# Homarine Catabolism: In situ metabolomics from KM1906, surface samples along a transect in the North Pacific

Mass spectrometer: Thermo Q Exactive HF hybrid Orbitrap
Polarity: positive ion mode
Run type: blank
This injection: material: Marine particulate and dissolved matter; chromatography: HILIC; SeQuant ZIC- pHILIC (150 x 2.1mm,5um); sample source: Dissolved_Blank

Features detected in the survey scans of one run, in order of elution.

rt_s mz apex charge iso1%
763 273.986 2.2e4 - -
763 280.003 1.8e4 - -
763 256.975 1.8e4 - -
763 251.985 1.7e4 - -
763 258.009 1.7e4 - -
763 123.117 1.6e4 - -
763 66.035 1.6e4 - -
764 238.976 1.2e5 - -
764 252.004 1.7e4 - -
764 109.076 1.7e4 - -
765 124.041 2.7e4 - -
765 412.942 1.7e4 - -
765 278.969 3.3e4 - -
765 165.068 1.9e4 - -
765 344.941 1.7e4 - -
765 278.212 1.6e4 - -
766 175.054 1.6e4 - -
767 132.077 1.7e4 - -
768 304.937 1.8e4 - -
768 112.087 1.7e4 - -
769 183.040 3.1e4 - -
769 106.972 2.6e4 - -
769 358.877 2.1e4 - -
769 360.180 1.8e4 - -
769 183.102 1.7e4 - -
769 212.936 1.6e4 - -
770 353.906 1.9e4 - -
770 375.888 1.9e4 - -
771 333.056 2.0e4 - -
772 198.950 2.3e4 - -
772 153.077 1.8e4 - -
772 138.055 1.6e4 - -
773 218.936 1.1e5 - -
773 203.956 8.6e4 - -
773 186.944 5.2e4 - -
773 136.950 4.2e4 - -
773 378.863 3.9e4 - -
773 279.903 2.7e4 - -
773 234.040 2.5e4 - -
773 352.909 2.3e4 - -
